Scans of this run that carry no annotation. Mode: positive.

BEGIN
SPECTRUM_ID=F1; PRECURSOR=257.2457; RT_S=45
mz|Rel. Int.
64.894|37
115.989|11
120.939|28
134.954|100
135.954|33
137.003|46
151.007|17
152.958|24
153.959|24
154.971|28
166.078|28
167.948|21
168.955|24
179.962|37
184.891|38
193.897|30
202.947|38
217.924|35
220.978|33
227.851|28
END

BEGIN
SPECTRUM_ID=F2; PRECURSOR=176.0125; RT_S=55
mz|Rel. Int.
81.068|100
106.990|82
117.957|80
138.925|39
138.944|27
156.965|89
157.959|82
END

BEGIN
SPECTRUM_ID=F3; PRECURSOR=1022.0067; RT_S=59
mz|Rel. Int.
101.007|34
290.113|4
308.050|35
344.968|25
504.792|17
532.766|22
686.239|38
696.754|42
794.970|27
878.584|23
943.979|100
944.022|18
945.009|12
END

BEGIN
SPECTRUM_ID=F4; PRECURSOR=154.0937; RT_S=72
mz|Rel. Int.
136.054|100
END

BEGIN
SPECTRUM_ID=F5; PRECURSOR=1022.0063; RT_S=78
mz|Rel. Int.
288.917|23
344.222|24
448.813|31
535.766|16
557.387|5
737.997|32
752.374|32
769.708|23
792.683|24
878.090|36
891.025|26
891.607|19
897.393|10
901.058|16
943.988|100
944.069|25
944.972|31
945.635|21
969.421|26
END

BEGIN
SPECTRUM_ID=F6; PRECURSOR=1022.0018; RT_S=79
mz|Rel. Int.
107.966|30
432.829|26
466.061|28
514.733|43
524.689|5
535.748|25
628.711|40
645.126|29
675.505|47
691.752|34
804.579|36
824.655|35
829.996|27
834.952|32
865.543|26
890.692|33
944.011|100
945.014|23
946.014|27
END

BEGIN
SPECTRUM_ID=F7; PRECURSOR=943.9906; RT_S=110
mz|Rel. Int.
283.924|50
286.718|29
339.255|36
384.775|31
572.794|36
648.016|29
691.700|32
739.133|42
783.318|34
838.614|22
943.988|100
END

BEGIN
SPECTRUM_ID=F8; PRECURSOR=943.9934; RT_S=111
mz|Rel. Int.
107.964|29
110.944|41
136.975|44
338.896|41
413.270|29
424.976|42
451.482|44
454.986|11
508.781|64
517.931|38
585.093|31
594.829|32
619.210|41
637.209|29
648.736|51
687.383|49
695.689|26
734.060|31
736.873|26
739.642|36
754.646|29
766.150|33
773.595|30
827.676|26
830.776|34
833.906|29
844.637|27
943.986|100
END

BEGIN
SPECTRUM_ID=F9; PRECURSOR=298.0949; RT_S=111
mz|Rel. Int.
55.017|14
70.953|20
119.032|5
134.000|17
136.061|100
220.940|15
242.919|26
242.944|16
254.914|28
273.932|30
291.826|24
END

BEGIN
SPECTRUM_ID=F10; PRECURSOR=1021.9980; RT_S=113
mz|Rel. Int.
56.942|35
101.003|41
216.192|4
324.907|34
597.044|29
617.452|22
629.719|20
686.892|10
697.370|26
699.658|29
824.803|20
918.015|35
918.672|14
943.996|100
944.992|14
END

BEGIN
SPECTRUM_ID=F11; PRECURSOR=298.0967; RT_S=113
mz|Rel. Int.
98.995|36
107.085|32
135.041|28
136.066|100
137.068|37
156.894|21
176.858|27
187.117|30
239.032|36
END

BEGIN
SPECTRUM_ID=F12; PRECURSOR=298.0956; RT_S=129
mz|Rel. Int.
58.020|28
94.044|53
98.896|32
119.038|33
135.042|29
136.061|100
137.062|32
155.976|22
172.147|4
201.956|41
220.098|35
245.002|35
END

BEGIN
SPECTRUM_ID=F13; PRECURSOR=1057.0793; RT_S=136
mz|Rel. Int.
96.924|14
136.068|50
535.728|17
667.926|35
710.683|21
710.720|6
742.566|18
812.587|21
875.590|27
893.615|27
919.951|25
943.986|100
944.110|33
944.989|48
966.892|9
END

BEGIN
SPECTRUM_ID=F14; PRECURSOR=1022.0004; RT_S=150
mz|Rel. Int.
267.116|35
308.054|41
445.067|19
545.977|24
593.601|12
596.898|34
643.252|76
668.989|10
747.658|33
897.446|25
943.992|100
946.002|22
END

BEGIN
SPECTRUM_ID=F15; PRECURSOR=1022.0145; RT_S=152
mz|Rel. Int.
107.966|100
162.044|36
532.964|12
744.038|31
818.613|20
944.000|23
950.762|5
END

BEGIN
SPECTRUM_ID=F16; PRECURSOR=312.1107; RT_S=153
mz|Rel. Int.
75.069|27
133.041|20
140.027|14
150.077|100
158.016|21
165.903|24
200.947|15
258.902|19
276.908|19
310.024|15
END

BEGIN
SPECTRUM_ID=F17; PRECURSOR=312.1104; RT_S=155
mz|Rel. Int.
124.914|11
134.051|9
149.057|16
150.077|100
150.936|3
151.078|19
206.987|14
224.949|7
294.949|6
END

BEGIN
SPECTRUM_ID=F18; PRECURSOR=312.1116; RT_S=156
mz|Rel. Int.
84.998|5
90.882|11
97.966|8
108.057|9
119.036|10
122.067|13
137.017|11
150.077|100
151.079|10
152.078|4
258.889|8
279.312|3
298.893|5
END

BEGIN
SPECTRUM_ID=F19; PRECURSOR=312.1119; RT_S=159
mz|Rel. Int.
45.994|6
50.966|5
64.010|4
94.986|6
95.038|4
109.050|11
116.004|4
120.037|4
121.994|5
130.055|5
132.958|6
133.018|4
133.049|5
134.043|5
135.058|7
141.839|4
149.947|5
150.077|100
151.076|12
152.088|5
160.969|4
185.029|5
209.051|5
222.938|4
276.905|4
277.922|5
295.205|4
295.944|4
END

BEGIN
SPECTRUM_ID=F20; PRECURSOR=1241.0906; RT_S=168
mz|Rel. Int.
135.002|20
293.303|17
298.109|13
308.055|14
320.076|100
320.117|13
320.362|12
321.084|14
322.078|16
334.957|12
376.839|13
392.895|15
416.793|14
599.824|11
649.871|16
680.604|11
682.786|14
696.980|12
734.863|14
808.048|13
840.960|13
841.087|9
880.484|18
888.031|19
943.990|18
945.003|16
1059.772|12
1189.058|15
END

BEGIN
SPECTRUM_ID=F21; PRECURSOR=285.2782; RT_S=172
mz|Rel. Int.
76.053|8
87.017|14
91.055|13
93.000|13
103.055|13
105.067|20
116.962|10
117.055|13
121.065|42
131.049|12
133.069|15
134.021|13
134.043|41
136.070|13
144.169|14
150.088|38
151.080|15
152.048|13
153.000|11
169.939|10
170.021|100
171.074|14
171.099|14
172.019|68
173.028|12
268.915|10
270.163|11
283.190|11
END

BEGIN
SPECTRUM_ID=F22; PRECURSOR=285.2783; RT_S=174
mz|Rel. Int.
91.054|11
93.068|11
103.056|9
105.070|9
107.052|11
110.038|9
118.063|8
121.066|28
132.078|8
133.059|21
134.045|94
135.041|7
135.069|10
136.061|16
139.902|8
145.043|10
148.848|9
150.092|37
150.897|10
152.052|20
170.022|100
171.017|17
172.021|49
211.068|9
244.930|7
252.118|9
270.143|17
END

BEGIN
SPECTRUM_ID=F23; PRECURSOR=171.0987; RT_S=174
mz|Rel. Int.
49.054|9
90.916|7
93.026|6
97.898|4
106.065|4
107.034|22
108.026|7
116.930|5
121.020|7
125.984|5
134.045|100
134.078|9
135.045|10
153.000|6
END

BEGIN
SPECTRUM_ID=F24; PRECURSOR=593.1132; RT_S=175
mz|Rel. Int.
113.909|13
128.947|13
154.154|9
171.104|10
191.997|12
192.025|13
206.964|11
247.945|11
260.001|13
272.951|14
275.945|9
307.998|12
308.051|100
308.102|13
309.056|51
309.796|10
309.820|7
310.045|41
310.147|13
311.139|9
327.895|9
342.024|9
358.009|10
387.015|9
395.266|9
410.853|7
417.919|9
552.437|11
END

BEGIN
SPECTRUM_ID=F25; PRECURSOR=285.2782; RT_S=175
mz|Rel. Int.
75.942|4
91.055|10
93.075|3
100.853|3
103.056|13
105.071|10
107.034|6
115.054|3
121.064|22
128.004|3
128.049|3
130.105|4
133.066|12
133.896|4
134.046|59
135.052|3
150.090|16
152.037|5
152.057|12
152.166|4
156.999|3
170.022|100
171.019|7
172.021|12
183.115|4
234.058|3
236.935|3
270.149|4
END

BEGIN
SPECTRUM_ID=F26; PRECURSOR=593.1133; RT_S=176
mz|Rel. Int.
113.131|5
122.853|5
139.039|7
153.860|4
161.179|3
170.025|7
172.016|5
192.005|6
196.868|4
213.065|3
234.798|5
292.149|3
302.992|4
308.052|100
309.056|35
309.845|3
310.047|33
310.096|3
310.137|10
310.174|3
311.053|13
312.151|4
342.032|4
347.383|3
425.830|4
477.922|3
END

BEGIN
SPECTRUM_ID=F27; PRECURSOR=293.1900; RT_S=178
mz|Rel. Int.
72.906|49
97.993|30
102.096|52
110.052|58
116.960|39
123.072|39
141.072|61
145.050|100
148.901|50
150.097|54
152.093|34
157.106|39
181.119|39
202.105|48
229.953|40
251.089|39
256.180|39
262.175|41
273.158|40
END

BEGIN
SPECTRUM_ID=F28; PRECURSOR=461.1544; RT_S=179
mz|Rel. Int.
98.059|33
154.050|27
156.884|20
182.041|20
196.067|20
201.052|100
208.062|31
225.986|21
226.066|21
226.153|27
239.060|37
265.038|31
267.072|27
282.086|20
283.057|79
284.069|29
285.068|28
285.073|24
287.082|21
335.060|43
337.067|37
338.062|28
350.036|28
363.047|23
365.066|45
381.053|25
426.116|63
427.132|41
END

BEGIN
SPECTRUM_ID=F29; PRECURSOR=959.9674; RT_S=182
mz|Rel. Int.
107.964|100
132.986|34
133.982|57
146.057|34
257.044|32
337.059|14
371.999|33
403.004|61
457.993|24
488.779|39
498.988|30
530.032|41
553.903|33
572.928|22
601.000|33
721.737|33
723.749|24
732.713|28
761.293|47
795.875|42
797.987|23
798.870|34
805.850|32
808.972|28
842.689|33
844.949|23
923.112|28
957.996|39
END

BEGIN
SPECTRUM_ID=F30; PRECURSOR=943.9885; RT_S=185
mz|Rel. Int.
177.007|17
192.067|17
202.994|17
223.037|19
231.059|14
359.031|29
360.054|19
375.057|16
385.024|36
386.028|14
444.141|15
447.890|15
448.100|70
449.102|46
457.095|16
466.111|100
467.107|18
481.087|15
483.136|64
497.890|18
505.107|19
585.021|16
638.511|15
657.092|15
754.417|21
818.135|14
941.497|15
943.998|21
END

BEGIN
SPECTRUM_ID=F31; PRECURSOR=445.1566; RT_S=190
mz|Rel. Int.
98.065|51
99.064|34
110.977|30
154.045|100
185.121|27
187.090|25
226.059|26
238.064|24
241.077|39
242.048|24
260.942|24
262.046|24
265.084|22
267.066|46
268.074|22
269.076|48
270.092|28
276.031|21
318.673|24
321.061|21
323.223|21
334.032|23
338.079|22
339.071|24
365.060|25
368.028|30
384.786|27
410.120|21
END

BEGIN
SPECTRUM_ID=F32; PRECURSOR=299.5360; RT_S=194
mz|Rel. Int.
93.052|47
99.042|61
116.109|100
123.113|46
136.060|38
145.053|69
153.900|38
156.103|60
158.933|47
161.070|18
162.945|35
173.047|38
202.105|42
208.948|41
214.853|35
216.132|82
224.200|44
281.117|39
END

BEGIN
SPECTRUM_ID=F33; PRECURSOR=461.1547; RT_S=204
mz|Rel. Int.
94.086|31
134.125|24
135.071|29
154.052|40
185.059|24
208.053|26
226.074|100
229.043|25
230.735|23
237.047|38
238.079|24
247.075|28
261.090|27
267.053|25
268.067|24
273.068|36
279.060|39
291.063|30
293.081|51
321.072|23
322.050|25
337.070|23
338.138|25
364.186|27
408.106|38
422.252|24
426.108|24
444.120|35
END

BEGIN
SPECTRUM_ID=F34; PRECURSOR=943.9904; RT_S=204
mz|Rel. Int.
120.000|40
189.047|49
279.102|58
359.118|24
380.807|42
419.724|27
438.737|44
470.860|13
476.774|31
561.833|64
566.808|29
571.309|41
577.883|26
585.087|37
588.945|38
599.245|30
632.249|28
637.942|37
642.666|46
648.989|46
695.946|12
705.704|37
716.180|43
844.636|18
890.632|52
906.772|26
922.017|33
943.990|100
END

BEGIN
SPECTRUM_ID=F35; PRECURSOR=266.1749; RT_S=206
mz|Rel. Int.
93.866|24
95.050|27
98.093|39
105.033|40
105.069|65
107.048|96
114.897|23
115.053|32
116.060|39
116.108|23
121.027|100
122.036|37
123.046|23
129.068|26
131.046|56
133.069|25
135.042|74
141.070|46
144.055|39
145.064|43
147.043|79
148.049|64
159.078|23
159.099|24
161.059|26
171.002|27
189.033|24
210.109|70
END

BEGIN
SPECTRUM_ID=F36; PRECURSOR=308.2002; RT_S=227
mz|Rel. Int.
91.875|20
119.081|16
137.010|16
144.095|7
149.896|16
170.961|15
175.060|12
198.130|16
198.979|12
200.859|20
202.108|18
210.128|100
213.911|11
219.920|16
237.159|22
238.149|21
290.132|16
298.078|13
END

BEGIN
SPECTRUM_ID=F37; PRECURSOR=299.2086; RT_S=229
mz|Rel. Int.
67.944|22
126.053|19
144.076|14
145.050|15
168.083|18
169.089|14
170.095|15
182.095|23
183.100|16
184.112|30
185.120|31
195.151|18
196.112|18
196.832|14
198.132|29
208.942|14
210.117|18
212.113|20
212.146|18
214.155|19
226.156|18
240.175|16
242.199|23
254.154|20
254.186|20
254.227|16
255.193|19
299.210|100
END

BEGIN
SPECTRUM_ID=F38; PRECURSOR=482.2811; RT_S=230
mz|Rel. Int.
124.103|18
131.058|30
133.082|16
135.057|30
157.077|36
159.093|100
159.131|7
160.096|70
161.078|45
174.928|22
190.135|14
202.126|18
203.137|32
211.050|30
263.036|17
264.931|27
313.196|19
323.233|10
342.318|6
385.016|9
406.262|26
426.121|17
428.223|23
END

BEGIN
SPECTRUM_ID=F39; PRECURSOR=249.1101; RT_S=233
mz|Rel. Int.
52.077|13
83.904|17
101.895|11
102.071|33
110.046|14
111.086|12
127.000|11
129.067|13
131.062|25
132.068|100
133.068|16
133.892|12
134.069|18
134.907|18
135.060|16
136.066|13
143.089|12
144.930|12
145.076|36
146.020|13
146.053|13
146.081|31
149.079|12
152.948|13
159.093|42
160.096|18
175.094|27
216.220|16
END

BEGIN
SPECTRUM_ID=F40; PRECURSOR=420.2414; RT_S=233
mz|Rel. Int.
82.006|10
104.003|11
131.063|9
132.067|11
146.068|7
157.070|18
158.807|12
159.028|9
159.093|100
159.196|7
160.094|13
175.058|10
175.087|7
190.113|9
201.970|8
202.133|32
203.080|6
203.137|7
208.962|9
222.137|10
272.081|7
289.024|8
313.200|7
334.906|10
359.250|8
364.695|7
403.288|6
420.242|12
END

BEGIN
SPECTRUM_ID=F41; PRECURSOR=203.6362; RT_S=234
mz|Rel. Int.
102.072|23
115.052|20
118.056|17
120.061|28
129.955|14
131.060|16
132.065|100
133.043|13
133.065|21
134.042|13
134.062|11
136.065|15
145.073|21
145.922|19
145.951|21
146.052|40
148.067|14
151.896|20
159.056|15
159.092|58
160.098|17
161.073|19
173.067|16
END

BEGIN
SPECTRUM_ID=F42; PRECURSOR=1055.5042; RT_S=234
mz|Rel. Int.
131.063|13
157.042|13
192.989|13
250.050|13
254.051|17
261.145|13
264.056|38
266.313|15
313.200|12
354.081|18
357.061|12
377.133|17
424.184|13
426.129|12
459.040|14
468.184|100
468.449|14
469.192|47
470.180|36
471.187|20
473.888|16
495.193|13
661.174|12
782.354|18
818.698|13
861.197|12
869.828|18
879.987|12
END

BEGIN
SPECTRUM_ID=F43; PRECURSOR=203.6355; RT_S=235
mz|Rel. Int.
75.034|28
80.939|26
92.051|38
102.074|28
104.923|11
115.048|31
115.966|29
116.058|30
118.052|16
119.917|31
131.059|25
132.067|100
133.071|18
135.085|6
138.838|18
140.987|24
145.075|51
146.052|25
146.084|28
147.056|28
149.122|27
159.090|44
160.093|44
162.082|24
END

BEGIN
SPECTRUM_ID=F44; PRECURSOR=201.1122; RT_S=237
mz|Rel. Int.
93.988|24
102.074|18
104.054|23
112.953|26
115.050|19
119.062|21
131.063|49
132.068|100
132.117|12
133.041|24
134.939|20
135.063|23
135.078|26
138.960|19
140.954|16
143.048|14
145.071|28
146.057|19
146.089|31
150.919|29
152.068|13
157.961|19
159.089|41
160.092|22
161.073|21
168.004|14
169.063|20
186.130|18
END

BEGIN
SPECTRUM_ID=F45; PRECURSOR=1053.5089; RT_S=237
mz|Rel. Int.
137.000|6
149.964|6
248.027|6
250.046|8
250.172|7
251.044|14
264.060|20
265.057|12
266.053|6
282.062|11
284.057|8
292.074|7
293.068|7
315.278|12
354.103|8
355.104|7
356.087|8
425.129|15
426.107|7
455.733|7
466.873|8
468.187|100
469.188|29
470.186|61
471.184|8
680.858|7
725.933|7
738.877|9
END

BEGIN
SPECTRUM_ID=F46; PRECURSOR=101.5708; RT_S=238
mz|Rel. Int.
48.857|100
91.925|50
END

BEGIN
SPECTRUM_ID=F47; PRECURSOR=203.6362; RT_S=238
mz|Rel. Int.
67.912|16
101.862|13
102.072|17
104.051|15
109.046|14
115.051|14
118.050|11
118.067|13
131.061|23
132.067|100
133.044|23
133.071|14
135.059|42
137.070|13
143.966|13
145.078|35
146.050|30
146.085|23
150.050|13
158.080|12
159.058|14
159.092|83
159.827|13
160.091|20
161.027|16
161.069|26
173.049|11
178.977|14
END

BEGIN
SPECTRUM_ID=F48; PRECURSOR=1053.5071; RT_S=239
mz|Rel. Int.
108.982|8
132.963|10
159.991|9
208.008|8
250.040|24
251.048|13
252.093|8
264.051|20
265.064|9
282.066|13
283.300|9
285.062|8
292.057|8
354.080|11
355.096|10
356.078|27
362.205|8
388.159|8
424.124|10
425.128|9
426.123|12
467.871|8
468.073|9
468.183|100
469.184|35
470.186|65
471.198|9
749.683|9
END

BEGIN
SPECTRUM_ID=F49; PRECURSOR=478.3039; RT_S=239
mz|Rel. Int.
115.048|15
117.072|18
125.941|11
128.950|10
131.056|13
143.072|13
146.832|13
157.078|12
157.083|11
158.078|9
159.091|100
160.093|23
177.993|12
194.005|11
199.145|10
202.131|20
203.131|11
304.347|10
309.204|11
314.850|10
323.222|10
359.249|10
365.040|14
388.265|10
389.279|12
412.965|11
418.664|11
423.819|16
END

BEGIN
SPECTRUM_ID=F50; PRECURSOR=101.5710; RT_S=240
mz|Rel. Int.
65.022|58
65.509|88
66.500|73
79.777|94
81.087|33
83.349|79
92.053|100
END

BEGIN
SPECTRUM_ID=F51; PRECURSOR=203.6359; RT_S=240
mz|Rel. Int.
54.913|9
99.022|9
101.011|10
102.069|16
103.053|9
104.052|8
109.044|8
115.051|17
119.057|8
129.837|15
131.062|44
132.067|86
132.990|9
133.047|9
135.064|24
145.076|29
146.055|31
146.086|9
147.062|17
147.138|8
149.076|10
159.091|100
160.093|18
161.077|10
161.116|10
173.046|16
189.107|8
190.126|8
END

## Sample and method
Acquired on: maXis
Run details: extract: methanol; dose: 10 µM; run type: standard
Study: NIH Pharmacologically Active Library
